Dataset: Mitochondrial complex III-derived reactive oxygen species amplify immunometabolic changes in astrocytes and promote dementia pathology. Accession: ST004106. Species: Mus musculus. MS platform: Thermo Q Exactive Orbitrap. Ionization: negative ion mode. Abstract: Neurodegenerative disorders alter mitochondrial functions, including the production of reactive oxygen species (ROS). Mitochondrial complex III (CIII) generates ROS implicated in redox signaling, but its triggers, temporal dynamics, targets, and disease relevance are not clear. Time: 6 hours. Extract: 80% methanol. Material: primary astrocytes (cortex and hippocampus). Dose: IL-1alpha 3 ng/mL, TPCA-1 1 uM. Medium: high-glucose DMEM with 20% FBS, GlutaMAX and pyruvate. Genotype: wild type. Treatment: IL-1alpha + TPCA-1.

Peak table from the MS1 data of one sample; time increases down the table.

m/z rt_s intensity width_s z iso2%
333.075 713 5.3e4 6 - -
251.052 713 3.9e4 7 - -
132.868 713 3.6e4 12 - -
242.052 714 3.0e5 16 - -
125.024 714 2.7e5 149 - -
282.033 714 1.6e5 21 - -
116.972 714 1.4e5 19 - -
273.050 714 1.4e5 13 - -
260.980 714 1.3e5 19 - -
71.014 714 1.2e5 35 - -
191.056 714 1.0e5 56 - -
321.067 714 9.9e4 16 - -
304.018 714 8.1e4 12 - -
207.051 714 7.5e4 87 - -
217.018 714 6.5e4 10 - -
187.097 714 6.1e4 45 - -
223.019 714 5.7e4 12 - -
80.917 714 5.2e4 17 - -
227.014 714 4.9e4 48 - -
428.067 714 4.3e4 10 - -
121.040 714 4.3e4 40 - -
213.051 714 4.0e4 26 - -
308.098 715 4.0e5 12 - -
277.033 715 3.1e5 17 - -
175.024 715 2.5e5 11 - -
194.046 715 2.5e5 15 - -
176.056 715 2.3e5 15 - -
445.051 715 2.1e5 12 - -
258.982 715 1.4e5 18 - -
157.123 715 1.2e5 86 - -
259.970 715 1.2e5 11 - -
115.015 715 1.1e5 417 - -
270.101 715 1.1e5 75 - -
325.041 715 1.1e5 10 - -
170.997 715 9.9e4 50 - -
547.168 715 8.4e4 11 - -
274.141 715 6.9e4 16 - -
101.061 715 5.5e4 80 - -
217.021 715 5.3e4 8 - -
356.035 715 5.0e4 7 - -
